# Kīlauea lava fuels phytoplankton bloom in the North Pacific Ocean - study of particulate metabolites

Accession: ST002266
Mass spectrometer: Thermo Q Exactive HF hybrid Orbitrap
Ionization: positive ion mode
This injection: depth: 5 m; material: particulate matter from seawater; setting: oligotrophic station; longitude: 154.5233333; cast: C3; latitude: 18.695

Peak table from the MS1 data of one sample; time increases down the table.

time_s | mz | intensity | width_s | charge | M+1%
87 | 293.999 | 3.2e4 | 7 | - | -
87 | 159.936 | 3.6e4 | 6 | - | -
87 | 128.107 | 3.6e4 | 9 | - | -
88 | 181.122 | 4.0e4 | 3 | - | -
88 | 213.284 | 3.4e4 | 3 | - | -
88 | 246.037 | 1.4e5 | 3 | - | -
88 | 101.097 | 3.8e4 | 5 | - | -
88 | 159.560 | 3.5e4 | 5 | - | -
88 | 248.807 | 3.2e4 | 3 | - | -
88 | 110.522 | 1.4e5 | 2 | - | -
88 | 141.984 | 8.8e4 | 31 | - | -
88 | 157.086 | 7.8e4 | 59 | - | -
88 | 200.991 | 5.9e4 | 2 | - | -
88 | 171.959 | 4.0e4 | 4 | - | -
88 | 172.996 | 4.0e4 | 6 | - | -
88 | 135.080 | 3.5e4 | 3 | - | -
88 | 172.991 | 3.3e4 | 6 | - | -
88 | 185.942 | 3.3e4 | 19 | - | -
89 | 230.059 | 1.3e5 | 3 | - | -
89 | 208.575 | 3.8e4 | 2 | - | -
89 | 142.086 | 3.8e4 | 4 | - | -
89 | 220.934 | 3.1e4 | 2 | - | -
89 | 216.095 | 1.2e5 | 8 | - | -
89 | 137.027 | 3.8e4 | 4 | - | -
89 | 183.988 | 6.4e4 | 4 | - | -
89 | 241.118 | 5.4e4 | 2 | - | -
89 | 117.955 | 4.6e4 | 122 | - | -
89 | 116.144 | 3.5e4 | 6 | - | -
89 | 181.083 | 3.4e4 | 3 | - | -
90 | 403.121 | 6.9e4 | 2 | - | -
90 | 111.522 | 5.8e4 | 4 | - | -
90 | 208.859 | 3.1e4 | 6 | - | -
90 | 229.155 | 1.1e5 | 4 | - | -
90 | 160.023 | 6.3e4 | 2 | - | -
90 | 173.958 | 4.3e4 | 21 | - | -
90 | 135.945 | 3.3e4 | 2 | - | -
90 | 169.009 | 4.5e4 | 17 | - | -
90 | 108.518 | 3.6e4 | 8 | - | -
90 | 161.096 | 3.6e4 | 6 | - | -
91 | 124.041 | 8.3e5 | 52 | - | -
91 | 122.060 | 1.4e5 | 111 | - | -
91 | 133.927 | 4.1e4 | 87 | - | -
91 | 113.036 | 3.3e4 | 2 | - | -
91 | 181.127 | 2.5e5 | 2 | - | -
91 | 253.118 | 8.7e4 | 3 | - | -
91 | 159.965 | 7.2e4 | 135 | - | -
91 | 164.101 | 4.5e4 | 2 | - | -
91 | 173.958 | 4.4e4 | 43 | - | -
91 | 254.824 | 3.3e4 | 10 | - | -
91 | 248.132 | 8.2e4 | 3 | - | -
91 | 169.127 | 4.0e4 | 1 | - | -
91 | 215.983 | 3.3e4 | 6 | - | -
91 | 272.942 | 3.2e4 | 5 | - | -
91 | 194.938 | 3.1e4 | 5 | - | -
92 | 160.022 | 5.1e4 | 4 | - | -
92 | 184.540 | 3.6e4 | 11 | - | -
92 | 138.088 | 3.4e4 | 2 | - | -
92 | 273.127 | 3.1e4 | 2 | - | -
92 | 208.575 | 3.3e4 | 5 | - | -
92 | 172.996 | 4.6e4 | 4 | - | -
92 | 127.039 | 3.7e4 | 16 | - | -
92 | 220.934 | 3.3e4 | 10 | - | -
93 | 99.014 | 7.4e4 | 4 | - | -
93 | 110.522 | 1.5e5 | 4 | - | -
93 | 171.959 | 3.6e4 | 3 | - | -
93 | 224.876 | 3.2e4 | 3 | - | -
93 | 166.086 | 3.1e4 | 2 | - | -
93 | 196.083 | 2.3e5 | 2 | - | -
93 | 223.108 | 1.9e5 | 3 | - | -
93 | 286.128 | 5.7e4 | 7 | - | -
93 | 194.067 | 4.1e4 | 2 | - | -
93 | 189.060 | 3.8e4 | 2 | - | -
94 | 200.991 | 6.2e4 | 10 | - | -
94 | 280.129 | 5.8e4 | 3 | - | -
94 | 113.017 | 3.8e4 | 5 | - | -
94 | 152.947 | 3.5e4 | 9 | - | -
94 | 171.099 | 3.6e5 | 3 | - | -
94 | 120.081 | 4.9e4 | 5 | - | -
94 | 172.996 | 4.9e4 | 2 | - | -
94 | 149.117 | 3.5e4 | 3 | - | -
94 | 282.835 | 3.7e4 | 2 | - | -
94 | 154.967 | 3.2e4 | 13 | - | -
94 | 179.064 | 3.1e4 | 3 | - | -
95 | 94.546 | 2.8e5 | 30 | - | -
95 | 110.522 | 1.5e5 | 2 | - | -
95 | 130.086 | 4.1e4 | 12 | - | -
95 | 278.890 | 3.2e4 | 2 | - | -
95 | 216.096 | 1.4e5 | 10 | - | -
95 | 184.961 | 4.1e4 | 128 | - | -
95 | 99.014 | 7.6e4 | 3 | - | -
95 | 113.096 | 3.3e4 | 7 | - | -
95 | 249.945 | 3.1e4 | 4 | - | -
96 | 183.988 | 6.0e4 | 13 | - | -
96 | 135.970 | 3.4e4 | 12 | - | -
96 | 223.097 | 9.0e4 | 195 | - | -
96 | 111.522 | 6.1e4 | 7 | - | -
96 | 159.006 | 3.3e4 | 2 | - | -
96 | 176.972 | 6.4e5 | 169 | - | -
96 | 159.962 | 4.9e4 | 115 | - | -
96 | 103.032 | 4.2e4 | 7 | - | -
97 | 163.042 | 7.8e4 | 4 | - | -
97 | 167.107 | 6.3e4 | 51 | - | -
97 | 161.970 | 3.4e4 | 4 | - | -
97 | 110.522 | 1.8e5 | 16 | - | -
97 | 172.995 | 4.6e4 | 6 | - | -
97 | 321.131 | 4.0e4 | 2 | - | -
98 | 328.233 | 3.1e5 | 3 | 1 | 15
98 | 231.170 | 1.0e5 | 4 | - | -
98 | 126.005 | 4.2e4 | 36 | - | -
98 | 194.067 | 3.7e4 | 2 | - | -
98 | 298.111 | 4.8e4 | 2 | - | -
98 | 189.060 | 3.3e4 | 4 | - | -
98 | 128.107 | 3.1e4 | 7 | - | -
99 | 222.920 | 3.3e4 | 23 | - | -
99 | 293.999 | 3.2e4 | 3 | - | -
99 | 161.096 | 3.5e4 | 4 | - | -
99 | 331.073 | 4.0e4 | 12 | - | -
99 | 169.564 | 3.7e4 | 15 | - | -
99 | 365.178 | 3.3e4 | 4 | - | -
100 | 139.988 | 3.0e5 | 256 | - | -
100 | 237.123 | 8.8e4 | 4 | - | -
100 | 99.014 | 8.0e4 | 2 | - | -
100 | 294.145 | 7.5e4 | 3 | - | -
100 | 215.983 | 3.1e4 | 4 | - | -
100 | 128.951 | 5.6e5 | 225 | - | -
100 | 186.956 | 5.3e5 | 180 | - | -
100 | 360.223 | 7.0e4 | 4 | - | -
100 | 403.153 | 6.2e4 | 2 | - | -
100 | 170.958 | 6.1e4 | 167 | - | -
100 | 275.889 | 1.5e5 | 161 | - | -
100 | 216.095 | 1.2e5 | 9 | - | -
100 | 319.136 | 1.2e5 | 3 | - | -
100 | 314.181 | 1.1e5 | 3 | - | -
100 | 297.154 | 5.0e4 | 3 | - | -
101 | 233.959 | 3.1e4 | 3 | - | -
101 | 160.023 | 6.4e4 | 8 | - | -
101 | 151.979 | 4.2e4 | 54 | - | -
101 | 128.071 | 3.4e4 | 10 | - | -
101 | 213.110 | 6.1e4 | 4 | - | -
101 | 267.134 | 5.0e4 | 3 | - | -
101 | 192.138 | 3.5e4 | 3 | - | -
102 | 302.196 | 1.4e5 | 3 | - | -
102 | 111.522 | 5.7e4 | 3 | - | -
102 | 116.972 | 8.7e4 | 138 | - | -
102 | 222.605 | 4.8e4 | 2 | - | -
102 | 208.133 | 3.3e4 | 8 | - | -
103 | 197.122 | 7.0e4 | 3 | - | -
103 | 196.116 | 8.0e4 | 2 | - | -
103 | 195.110 | 4.5e4 | 3 | - | -
103 | 204.967 | 8.6e4 | 153 | - | -
103 | 160.022 | 6.1e4 | 3 | - | -
103 | 101.097 | 4.0e4 | 109 | - | -
104 | 245.136 | 4.3e4 | 7 | - | -
104 | 135.080 | 3.1e4 | 5 | - | -
104 | 141.984 | 9.5e4 | 17 | - | -
105 | 160.022 | 5.3e4 | 2 | - | -
105 | 140.996 | 3.8e4 | 75 | - | -
105 | 167.070 | 3.1e4 | 21 | - | -
105 | 134.063 | 1.1e5 | 5 | - | -
105 | 281.150 | 4.8e4 | 3 | - | -
105 | 183.988 | 6.7e4 | 15 | - | -
105 | 230.140 | 3.8e4 | 7 | - | -
106 | 114.074 | 6.8e5 | 4 | 1 | 4
106 | 136.076 | 4.3e4 | 13 | - | -
106 | 193.144 | 7.9e4 | 6 | - | -
106 | 216.129 | 4.9e4 | 6 | - | -
106 | 111.522 | 4.8e4 | 2 | - | -
106 | 250.804 | 3.5e4 | 10 | - | -
107 | 216.094 | 1.2e5 | 26 | - | -
107 | 113.036 | 3.6e4 | 16 | - | -
107 | 295.129 | 1.5e5 | 4 | - | -
107 | 185.117 | 3.4e4 | 4 | - | -
107 | 172.996 | 5.1e4 | 8 | - | -
107 | 157.939 | 3.1e4 | 8 | - | -
108 | 99.014 | 8.3e4 | 11 | - | -
108 | 200.991 | 6.5e4 | 11 | - | -
108 | 195.102 | 3.5e4 | 4 | - | -
108 | 107.049 | 3.2e4 | 4 | - | -
108 | 113.096 | 3.1e4 | 8 | - | -
108 | 111.021 | 5.8e5 | 75 | - | -
108 | 180.575 | 9.0e4 | 8 | - | -
108 | 238.201 | 3.8e4 | 5 | - | -
108 | 241.999 | 3.3e4 | 3 | - | -
108 | 296.971 | 3.1e4 | 4 | - | -
108 | 215.125 | 5.0e5 | 6 | - | -
108 | 111.969 | 1.5e5 | 170 | - | -
109 | 130.159 | 7.4e5 | 3 | 1 | 11
109 | 111.522 | 4.8e4 | 2 | - | -
109 | 135.044 | 3.7e4 | 12 | - | -
109 | 160.023 | 7.3e4 | 4 | - | -
109 | 216.096 | 1.5e5 | 28 | - | -
109 | 141.983 | 8.4e4 | 4 | - | -
109 | 319.054 | 3.8e4 | 10 | - | -
109 | 140.534 | 3.4e4 | 12 | - | -
109 | 114.498 | 3.3e4 | 11 | - | -
110 | 228.123 | 6.5e4 | 3 | - | -
110 | 155.975 | 5.1e4 | 105 | - | -
110 | 121.101 | 3.1e4 | 25 | - | -
110 | 213.284 | 4.7e4 | 28 | - | -
110 | 214.900 | 4.6e4 | 18 | - | -
110 | 148.112 | 4.0e4 | 38 | - | -
111 | 185.942 | 3.1e4 | 4 | - | -
111 | 161.096 | 3.7e4 | 38 | - | -
112 | 214.064 | 5.2e4 | 38 | - | -
112 | 111.522 | 5.0e4 | 4 | - | -
112 | 171.102 | 4.9e4 | 90 | - | -
112 | 173.960 | 4.2e4 | 29 | - | -
112 | 169.564 | 3.5e4 | 10 | - | -
112 | 93.070 | 3.6e4 | 20 | - | -
112 | 200.991 | 6.4e4 | 5 | - | -
112 | 103.032 | 4.5e4 | 11 | - | -
112 | 172.996 | 4.2e4 | 4 | - | -
112 | 104.908 | 3.2e4 | 17 | - | -
113 | 127.112 | 3.4e4 | 17 | - | -
113 | 385.110 | 2.6e5 | 3 | - | -
113 | 407.092 | 1.0e5 | 3 | - | -
113 | 90.977 | 3.2e4 | 14 | - | -
113 | 160.023 | 6.4e4 | 9 | - | -
114 | 259.100 | 7.9e4 | 3 | - | -
114 | 222.604 | 5.7e4 | 19 | - | -
114 | 180.575 | 5.4e4 | 10 | - | -
114 | 149.956 | 4.7e4 | 64 | - | -
114 | 197.081 | 3.1e4 | 2 | - | -
114 | 94.546 | 2.3e5 | 5 | - | -
114 | 99.014 | 6.7e4 | 3 | - | -
114 | 150.996 | 3.1e4 | 16 | - | -
115 | 111.522 | 5.0e4 | 7 | - | -
115 | 331.916 | 3.6e4 | 7 | - | -
115 | 151.075 | 3.5e4 | 32 | - | -
115 | 110.522 | 1.6e5 | 9 | - | -
115 | 215.983 | 3.3e4 | 26 | - | -
116 | 174.977 | 4.8e4 | 54 | - | -
116 | 298.042 | 3.8e4 | 42 | - | -
116 | 209.119 | 1.1e5 | 3 | - | -
116 | 153.055 | 3.4e4 | 118 | - | -
117 | 131.974 | 8.4e5 | 177 | - | -
117 | 192.093 | 1.0e5 | 3 | - | -
117 | 230.098 | 5.9e4 | 3 | - | -
117 | 144.081 | 5.4e4 | 3 | - | -
117 | 147.066 | 4.2e4 | 3 | - | -
117 | 159.092 | 3.8e4 | 2 | - | -
117 | 130.065 | 3.7e4 | 4 | - | -
117 | 135.970 | 3.3e4 | 93 | - | -
117 | 227.079 | 5.9e4 | 3 | - | -
117 | 172.996 | 4.5e4 | 10 | - | -
117 | 146.060 | 6.7e4 | 3 | - | -
117 | 227.175 | 5.0e4 | 4 | - | -
118 | 99.014 | 8.6e4 | 22 | - | -
118 | 313.910 | 3.4e4 | 10 | - | -
118 | 140.534 | 3.3e4 | 8 | - | -
119 | 94.546 | 2.1e5 | 13 | - | -
119 | 141.984 | 9.8e4 | 12 | - | -
119 | 186.981 | 7.2e4 | 135 | - | -
119 | 115.076 | 5.9e4 | 91 | - | -
120 | 172.977 | 8.0e4 | 133 | - | -
120 | 200.991 | 6.3e4 | 3 | - | -
120 | 214.115 | 5.5e4 | 54 | - | -
120 | 246.170 | 3.5e4 | 5 | - | -
120 | 90.507 | 3.1e4 | 8 | - | -
120 | 184.986 | 2.0e5 | 134 | - | -
120 | 111.522 | 5.6e4 | 2 | - | -
120 | 161.970 | 3.8e4 | 11 | - | -
121 | 156.991 | 2.6e5 | 178 | - | -
121 | 361.198 | 3.3e4 | 3 | - | -
122 | 111.522 | 4.4e4 | 1 | - | -
122 | 246.955 | 3.8e4 | 6 | - | -
123 | 190.078 | 4.6e4 | 3 | - | -
123 | 168.096 | 1.8e5 | 3 | 1 | 16
123 | 150.085 | 1.6e5 | 3 | 1 | 17
123 | 111.522 | 5.7e4 | 2 | - | -
123 | 167.034 | 4.3e4 | 7 | - | -
124 | 245.095 | 3.1e4 | 12 | - | -
124 | 141.983 | 8.3e4 | 2 | - | -
124 | 172.996 | 5.3e4 | 3 | - | -
124 | 170.961 | 6.4e4 | 92 | - | -
124 | 130.086 | 3.4e4 | 36 | - | -
125 | 111.522 | 4.7e4 | 3 | - | -
125 | 148.522 | 6.8e4 | 142 | - | -
125 | 169.086 | 4.9e4 | 59 | - | -
125 | 365.157 | 4.5e4 | 3 | - | -
126 | 349.183 | 5.1e5 | 4 | 1 | 16
126 | 327.201 | 4.5e5 | 4 | 1 | 14
126 | 372.259 | 2.1e5 | 3 | - | -
126 | 141.983 | 1.0e5 | 4 | - | -
126 | 317.091 | 3.6e4 | 6 | - | -
127 | 298.097 | 1.1e5 | 3 | - | -
127 | 314.092 | 8.0e4 | 3 | 1 | 29
127 | 169.564 | 3.5e4 | 3 | - | -
127 | 228.924 | 3.3e4 | 16 | - | -
127 | 224.012 | 3.2e4 | 23 | - | -
127 | 159.560 | 3.1e4 | 11 | - | -
127 | 180.575 | 5.9e4 | 12 | - | -
127 | 111.522 | 5.2e4 | 2 | - | -
127 | 158.154 | 3.3e4 | 23 | - | -
127 | 167.070 | 3.2e4 | 21 | - | -
127 | 109.042 | 3.1e4 | 8 | - | -
128 | 146.961 | 1.5e5 | 154 | - | -
128 | 160.023 | 6.8e4 | 10 | - | -
128 | 222.605 | 4.7e4 | 5 | - | -
128 | 110.522 | 1.8e5 | 17 | - | -
128 | 180.990 | 7.7e4 | 242 | - | -
129 | 404.249 | 4.9e4 | 5 | - | -
129 | 136.076 | 4.4e4 | 8 | - | -
129 | 172.152 | 3.3e4 | 15 | - | -
129 | 141.983 | 9.1e4 | 5 | - | -
129 | 172.996 | 4.9e4 | 5 | - | -
130 | 111.522 | 4.7e4 | 3 | - | -
130 | 282.116 | 4.3e4 | 3 | - | -
130 | 181.122 | 3.8e4 | 50 | - | -
130 | 160.987 | 3.1e4 | 15 | - | -
130 | 358.207 | 1.1e5 | 3 | - | -
130 | 117.960 | 9.6e4 | 137 | - | -
130 | 363.162 | 5.6e4 | 3 | - | -
131 | 278.890 | 3.4e4 | 13 | - | -
131 | 301.888 | 3.3e4 | 45 | - | -
131 | 214.900 | 4.4e4 | 22 | - | -
132 | 227.175 | 3.1e5 | 4 | 1 | 16
132 | 249.157 | 4.2e4 | 3 | - | -
132 | 216.096 | 1.4e5 | 15 | - | -
132 | 135.945 | 3.3e4 | 51 | - | -
133 | 112.967 | 8.5e4 | 120 | - | -
133 | 165.046 | 3.9e4 | 2 | - | -
133 | 126.005 | 3.1e4 | 9 | - | -
133 | 94.546 | 1.6e5 | 5 | - | -
133 | 141.984 | 9.8e4 | 2 | - | -
134 | 133.975 | 7.7e4 | 130 | - | -
134 | 172.996 | 4.2e4 | 6 | - | -
134 | 331.916 | 3.5e4 | 18 | - | -
134 | 158.118 | 5.6e4 | 7 | - | -
134 | 111.522 | 4.9e4 | 5 | - | -
134 | 93.070 | 3.8e4 | 36 | - | -
134 | 138.055 | 3.3e4 | 31 | - | -
134 | 140.534 | 3.2e4 | 10 | - | -
134 | 99.513 | 2.9e5 | 136 | - | -
135 | 160.023 | 6.9e4 | 2 | - | -
135 | 108.518 | 4.7e4 | 65 | - | -
135 | 180.575 | 5.4e4 | 3 | - | -
135 | 127.112 | 3.2e4 | 18 | - | -
136 | 101.528 | 3.2e4 | 5 | - | -
136 | 121.101 | 3.1e4 | 6 | - | -
137 | 141.983 | 9.1e4 | 2 | - | -
137 | 154.967 | 3.9e4 | 97 | - | -
137 | 172.996 | 3.8e4 | 5 | - | -
137 | 181.988 | 5.6e4 | 117 | - | -
137 | 246.955 | 3.5e4 | 10 | - | -
137 | 111.522 | 5.3e4 | 3 | - | -
138 | 94.546 | 2.0e5 | 8 | - | -
138 | 138.480 | 3.3e4 | 4 | - | -
138 | 100.510 | 1.1e5 | 95 | - | -
138 | 196.095 | 3.6e4 | 3 | - | -
138 | 128.107 | 6.1e4 | 5 | - | -
139 | 174.112 | 9.4e4 | 4 | - | -
139 | 156.102 | 7.0e4 | 4 | - | -
139 | 129.053 | 3.2e4 | 12 | - | -
139 | 125.964 | 7.7e4 | 80 | - | -
140 | 99.014 | 6.8e4 | 3 | - | -
140 | 160.023 | 6.1e4 | 7 | - | -
140 | 224.989 | 3.1e4 | 2 | - | -
140 | 173.960 | 3.5e4 | 43 | - | -
140 | 245.095 | 3.2e4 | 12 | - | -
140 | 245.186 | 9.6e4 | 4 | - | -
140 | 111.522 | 6.4e4 | 3 | - | -
140 | 213.284 | 5.0e4 | 3 | - | -
141 | 111.021 | 6.3e5 | 7 | - | -
141 | 200.972 | 1.8e5 | 145 | - | -
141 | 102.013 | 1.5e5 | 196 | - | -
141 | 132.004 | 1.2e5 | 410 | - | -
141 | 114.964 | 6.2e4 | 145 | - | -
141 | 122.019 | 4.3e5 | 81 | - | -
141 | 226.053 | 1.6e5 | 259 | - | -
141 | 174.070 | 1.3e5 | 3 | - | -
141 | 200.991 | 8.3e4 | 64 | - | -
141 | 109.042 | 4.8e4 | 5 | - | -
141 | 140.534 | 3.5e4 | 6 | - | -
141 | 220.934 | 3.4e4 | 6 | - | -
141 | 216.096 | 1.4e5 | 10 | - | -
141 | 117.067 | 6.8e4 | 3 | - | -
141 | 111.522 | 6.6e4 | 2 | - | -
141 | 180.574 | 6.1e4 | 6 | - | -
141 | 114.967 | 5.7e4 | 130 | - | -
141 | 126.103 | 4.6e4 | 3 | - | -
141 | 161.970 | 4.0e4 | 57 | - | -
141 | 195.102 | 4.0e4 | 36 | - | -
141 | 106.065 | 3.3e4 | 72 | - | -
141 | 142.967 | 3.1e4 | 2 | - | -
142 | 121.095 | 1.8e5 | 3 | - | -
142 | 118.073 | 1.2e5 | 3 | - | -
142 | 147.642 | 1.1e5 | 4 | - | -
142 | 148.572 | 1.1e5 | 2 | - | -
142 | 181.127 | 1.1e5 | 3 | - | -
142 | 133.086 | 9.3e4 | 3 | - | -
142 | 141.984 | 9.3e4 | 11 | - | -
142 | 108.058 | 9.0e4 | 277 | - | -
142 | 166.991 | 5.7e4 | 54 | - | -
142 | 245.159 | 4.5e4 | 2 | - | -
142 | 126.005 | 3.9e4 | 8 | - | -
142 | 119.036 | 3.8e4 | 1 | - | -
142 | 130.008 | 4.4e5 | 361 | - | -
142 | 134.093 | 3.7e5 | 4 | - | -
142 | 94.546 | 1.9e5 | 4 | - | -
